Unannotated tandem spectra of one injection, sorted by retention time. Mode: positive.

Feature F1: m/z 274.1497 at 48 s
Short [≤ 10 %]: [91.0910,218.9950,229.0734,240.1320,250.9366]
Medium [10–50 %]: [75.0447,91.0202,92.0408,92.0743,97.0648,131.0604,137.0997,151.1533,169.0187,185.1277,197.2264,234.0717,243.1571,250.0028,255.2734,264.1028,272.2164]
Tall [> 50 %]: [91.0401,166.1069]

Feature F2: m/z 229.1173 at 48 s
Short [≤ 10 %]: [134.0095,196.1892]
Medium [10–50 %]: [116.0726,122.0553,129.0527,132.0088,133.0993,149.0590,154.0650,187.0589,202.0565,204.9704,207.9693,209.0271,211.1301,213.1297,219.1900]
Tall [> 50 %]: [183.1162,229.1145]

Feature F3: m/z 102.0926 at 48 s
Short [≤ 10 %]: [84.2659]
Tall [> 50 %]: [102.0912]

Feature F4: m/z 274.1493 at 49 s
Short [≤ 10 %]: [227.1730,240.1464,255.1933,256.2338]
Medium [10–50 %]: [75.0421,115.0677,132.0998,149.0134,166.1043,215.0947,215.1360,219.0632,222.1527,239.1709,247.0892,257.1521,257.2469,259.2220,274.1498]
Tall [> 50 %]: [91.0392]

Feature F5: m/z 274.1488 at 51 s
Short [≤ 10 %]: [113.1276,126.0699,189.0715,241.2148,255.2706]
Medium [10–50 %]: [75.0422,92.0466,103.0758,115.0738,133.0980,151.0206,165.0415,165.0873,166.1070,166.9856,167.0842,211.1625,211.2086,215.1727,229.1183,239.1681,240.1377,247.1588,248.0255,255.1291,272.2516]
Tall [> 50 %]: [91.0389]

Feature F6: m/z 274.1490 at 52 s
Short [≤ 10 %]: [165.0108,166.1051,171.0284,203.1377,219.2161,223.1351,255.2645,257.1671,274.1465]
Medium [10–50 %]: [75.0464,115.0757,115.1103,141.0971,145.0624,175.1415,179.1118,185.1510,219.0981,241.1431]
Tall [> 50 %]: [91.0393]

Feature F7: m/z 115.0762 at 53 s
Medium [10–50 %]: [114.0553,114.0919,115.0368,115.0561]
Tall [> 50 %]: [115.0755]

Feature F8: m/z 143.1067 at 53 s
Short [≤ 10 %]: [108.0842]
Medium [10–50 %]: [87.1012,97.0640,97.1020,101.0592,125.0957,127.0743,134.0149]
Tall [> 50 %]: [143.1040]

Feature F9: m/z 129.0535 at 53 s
Medium [10–50 %]: [93.0683]
Tall [> 50 %]: [129.0527]

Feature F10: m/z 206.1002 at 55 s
Short [≤ 10 %]: [81.0323,82.0343,117.0090,119.0847,125.0967,127.1136,128.1158,149.0115,157.0387,160.0999,161.0152,161.1240,165.0010,167.0239,170.0572,188.1271,189.1173,190.0734]
Medium [10–50 %]: [115.0733,146.0603,175.0204,189.0729]
Tall [> 50 %]: [99.0046,188.0680]

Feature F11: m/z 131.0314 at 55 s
Short [≤ 10 %]: [115.0698]
Medium [10–50 %]: [89.0599,97.0249,113.0566]
Tall [> 50 %]: [131.0337]

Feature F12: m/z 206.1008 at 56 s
Short [≤ 10 %]: [93.0703,113.0940,118.0686,144.0822,159.0942,165.9960,170.0625,171.0673,171.1071,187.1512,188.1242,189.1422]
Medium [10–50 %]: [99.0059,146.0603,175.0210,189.0732]
Tall [> 50 %]: [188.0720]

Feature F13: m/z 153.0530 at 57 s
Medium [10–50 %]: [93.0303]
Tall [> 50 %]: [128.9817,132.0092,135.0658]

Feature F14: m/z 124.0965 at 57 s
Medium [10–50 %]: [107.0852]
Tall [> 50 %]: [107.0710]

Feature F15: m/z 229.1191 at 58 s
Short [≤ 10 %]: [202.0513]
Medium [10–50 %]: [96.0878,113.0364,113.9959,116.0661,118.0904,120.0418,180.0170,184.1159,193.1495,195.1741,196.1371,211.2049]
Tall [> 50 %]: [183.1110,229.1157]

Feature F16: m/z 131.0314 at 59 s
Short [≤ 10 %]: [131.2369]
Medium [10–50 %]: [130.0467,130.0850]
Tall [> 50 %]: [131.0317]

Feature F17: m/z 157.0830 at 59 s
Short [≤ 10 %]: [121.0975]
Medium [10–50 %]: [116.0345,139.1138]
Tall [> 50 %]: [157.0814]

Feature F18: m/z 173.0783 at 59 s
Short [≤ 10 %]: [157.1175]
Medium [10–50 %]: [101.0212,111.0845,113.0202,127.1079,154.0945]
Tall [> 50 %]: [173.0767]

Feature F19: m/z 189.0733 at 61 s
Medium [10–50 %]: [90.9784,118.0651,139.0750,144.0760,171.1002]
Tall [> 50 %]: [109.0941,111.0487,115.1113,130.0919,132.0686,135.0786,145.1008,146.0581,153.0922,154.1316,165.9940,170.0571,170.1620,171.0639,173.0788]

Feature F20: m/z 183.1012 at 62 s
Short [≤ 10 %]: [75.0449,97.9661,98.9743,109.1070,111.0798,112.9949,142.0844,150.1023,150.1246,151.0256,158.0020,165.1234,166.0936,167.0691,167.1052,167.9699,181.0263]
Medium [10–50 %]: [119.0674,133.0814,165.0924]
Tall [> 50 %]: [183.0985]

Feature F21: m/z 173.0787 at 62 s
Medium [10–50 %]: [75.0406,155.0723,169.0341]
Tall [> 50 %]: [173.0794]

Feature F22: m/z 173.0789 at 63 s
Medium [10–50 %]: [110.1020,113.0921,133.0165]
Tall [> 50 %]: [173.0784]

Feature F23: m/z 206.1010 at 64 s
Short [≤ 10 %]: [81.0311,87.0557,97.0646,114.0518,119.0641,157.0416,158.0524,159.0915,170.0621,171.1402,189.0706,206.0991]
Medium [10–50 %]: [146.0578,175.0190]
Tall [> 50 %]: [99.0045,188.0716]

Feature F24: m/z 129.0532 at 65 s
Medium [10–50 %]: [101.0227,110.0563]
Tall [> 50 %]: [129.0532]

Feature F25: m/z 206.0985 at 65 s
Short [≤ 10 %]: [75.0440,101.0848,117.0168,131.0043,132.0812,133.0124,144.0885,145.0515,146.0652,157.0435,159.0944,160.0957,170.0171,170.0556,171.0933,172.0679,175.0240,189.1065]
Medium [10–50 %]: [99.0069,189.0699]
Tall [> 50 %]: [188.0702]

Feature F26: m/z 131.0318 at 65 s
Medium [10–50 %]: [84.9565,102.0920,112.9936]
Tall [> 50 %]: [131.0322]

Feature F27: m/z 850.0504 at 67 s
Short [≤ 10 %]: [227.9234,236.9569,237.2421,241.1025,245.9370,256.9779,289.9423,296.9121,299.9113,319.9422,339.9531,357.9584,359.9507,431.9424,450.7158,500.9967,583.9645,635.9762,655.9629,656.9489,675.9936]
Medium [10–50 %]: [272.9127,543.9603,563.9662,808.9832,809.0191,850.0527]
Tall [> 50 %]: [807.9940]

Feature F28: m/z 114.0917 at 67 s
Medium [10–50 %]: [97.0297]
Tall [> 50 %]: [114.0911]

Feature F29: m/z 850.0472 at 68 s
Short [≤ 10 %]: [212.9174,225.0025,234.9620,247.9297,287.9998,317.9405,389.9401,404.9532,442.1617,451.9515,452.9683,471.9665,501.1714,584.9789,655.9860,662.1088,693.9997,735.1893,747.0049,789.9887,807.5833,807.9344]
Medium [10–50 %]: [319.9357,431.9513,675.9831,809.0280,850.0356]
Tall [> 50 %]: [807.9942]

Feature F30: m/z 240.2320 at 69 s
Short [≤ 10 %]: [141.0832,212.0226]
Medium [10–50 %]: [96.0826,98.9778,149.1264,165.1242,169.2041,173.0184,193.1531,199.1761,212.0610,223.1478]
Tall [> 50 %]: [131.0315,138.9546,165.0886,223.2014]

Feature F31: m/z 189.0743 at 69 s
Medium [10–50 %]: [82.0261,104.0686,147.0770,155.1060,160.0244,170.1160,185.0231]
Tall [> 50 %]: [146.0582,147.0434,171.1370]

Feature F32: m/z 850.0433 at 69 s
Short [≤ 10 %]: [245.9396,258.9724,267.9926,299.9279,302.9312,341.0063,341.9612,348.9826,357.9537,359.9412,364.0038,368.9663,424.2224,493.0966,563.9332,582.9502,592.0193,605.9818,628.0057,648.0611,765.9628,813.2523,817.9969]
Medium [10–50 %]: [655.9661,675.9887,809.0148,850.0506]
Tall [> 50 %]: [808.0001]

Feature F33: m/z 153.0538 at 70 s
Short [≤ 10 %]: [117.0895,125.0549]
Medium [10–50 %]: [95.0542,135.1004]
Tall [> 50 %]: [153.0559]

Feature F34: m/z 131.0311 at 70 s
Short [≤ 10 %]: [89.9376]
Tall [> 50 %]: [131.0318]

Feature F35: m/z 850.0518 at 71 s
Short [≤ 10 %]: [161.0328,175.9854,185.9456,208.9231,228.9023,230.9172,257.9419,283.1185,287.9965,299.9315,320.9148,354.9394,359.9352,411.9639,431.9500,451.9539,469.9503,471.9724,563.9531,583.9857,594.9514,635.9677,790.0034,809.0047]
Medium [10–50 %]: [543.9517,676.0034,850.0483]
Tall [> 50 %]: [808.0060]

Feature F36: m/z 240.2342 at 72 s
Short [≤ 10 %]: [117.0934,165.1646,185.0945,189.1581,200.9969,223.2028]
Medium [10–50 %]: [109.1086,115.0769,132.0342,149.0447,163.0716,175.1472,187.1463,225.1853]
Tall [> 50 %]: [131.0332,240.2320]

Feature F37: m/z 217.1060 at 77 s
Short [≤ 10 %]: [168.0717,170.1340,188.0855]
Medium [10–50 %]: [99.0061,99.1159,107.0845,136.0713,144.0372,144.1113,145.0942,155.1400,165.0083,167.0992,178.0025,181.1185,182.1352,193.9485,193.9796,199.0925,199.1721,201.1447,204.0463]
Tall [> 50 %]: [183.1049,217.1087]

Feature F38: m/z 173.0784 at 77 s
Medium [10–50 %]: [95.0849,99.0432,128.0178,139.0732,149.0471]
Tall [> 50 %]: [173.0821]

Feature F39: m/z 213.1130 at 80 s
Short [≤ 10 %]: [165.0573,167.1030]
Medium [10–50 %]: [99.0530,120.0839,161.1291,167.0175,177.0543,179.1113,195.0989,197.1212]
Tall [> 50 %]: [213.1122]

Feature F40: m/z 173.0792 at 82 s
Medium [10–50 %]: [95.0468,95.0854,112.0369,116.0113,144.0977,157.0918,171.1450]
Tall [> 50 %]: [173.0816]

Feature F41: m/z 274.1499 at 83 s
Short [≤ 10 %]: [238.1028]
Medium [10–50 %]: [107.0764,115.0738,129.0558,159.0775,166.1022,175.0321,185.0793,217.0752,217.1068,225.1803,226.1250,228.2310,235.0626,257.1725,259.2696]
Tall [> 50 %]: [75.0469,91.0408]

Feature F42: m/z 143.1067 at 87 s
Short [≤ 10 %]: [97.9634,131.9511]
Medium [10–50 %]: [85.0641,111.0420,111.0749,125.0603,126.0963]
Tall [> 50 %]: [125.0985,143.1085]

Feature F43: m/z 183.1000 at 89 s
Short [≤ 10 %]: [87.0454,119.0649,125.0963,133.0203,133.0850,134.0941,137.0987,153.0607,170.0607]
Tall [> 50 %]: [183.0974]

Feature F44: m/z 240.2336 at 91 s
Short [≤ 10 %]: [147.0783,185.1476,223.0960]
Medium [10–50 %]: [95.0853,109.0660,131.0297,137.0596,163.0745,177.0132,183.1765,205.1595,223.0213,223.2143]
Tall [> 50 %]: [240.2369]

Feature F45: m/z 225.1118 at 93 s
Short [≤ 10 %]: [98.1020,111.1153]
Medium [10–50 %]: [161.0788,165.0500,171.1417,179.1850,204.9718,207.0991,209.1359]
Tall [> 50 %]: [225.1081]

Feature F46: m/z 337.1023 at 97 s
Short [≤ 10 %]: [283.3381]
Medium [10–50 %]: [120.0816,155.1399,165.1093,176.1246,187.0323,277.2078,320.2659]
Tall [> 50 %]: [337.1006]

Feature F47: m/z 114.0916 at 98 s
Short [≤ 10 %]: [114.1707,114.2742]
Medium [10–50 %]: [114.0562]
Tall [> 50 %]: [114.0924]

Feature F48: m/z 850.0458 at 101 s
Short [≤ 10 %]: [228.9223,249.9099,290.9258,291.0840,299.9231,317.9393,357.9588,391.9294,412.9500,429.1075,434.0623,466.1727,471.9760,482.0001,532.1693,543.9650,563.9600,668.0512,676.9857,678.9651,694.0035,766.9873,807.9190,840.5581]
Medium [10–50 %]: [675.9731,809.0135,850.0391]
Tall [> 50 %]: [807.9963]

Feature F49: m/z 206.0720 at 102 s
Short [≤ 10 %]: [100.0047,125.0577,137.0942,146.9703,163.1072,169.1562,171.1059,174.8347,179.0245,187.1202,189.0420,191.0867]
Medium [10–50 %]: [81.0327,147.0619,171.0720,175.0191]
Tall [> 50 %]: [99.0055]

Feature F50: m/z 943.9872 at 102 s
Short [≤ 10 %]: [307.0926,373.1217,383.1288,437.1261,477.8654,511.9362,678.8478,687.2548,755.8688,777.0311,841.1424,881.9515,903.0610,906.1639]
Medium [10–50 %]: [273.1153,605.1221]
Tall [> 50 %]: [943.9816]

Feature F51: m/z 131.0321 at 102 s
Medium [10–50 %]: [99.0042,120.0435]
Tall [> 50 %]: [131.0329]

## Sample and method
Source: Homo sapiens
Instrument: maXis
Preparation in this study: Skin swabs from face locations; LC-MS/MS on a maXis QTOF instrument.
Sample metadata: material: facial skin swab; treatment: Colgate facial cleanser; time: day 1, 24 hours after first use
Title: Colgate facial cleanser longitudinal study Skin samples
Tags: Facial cleanser, skin, temporal
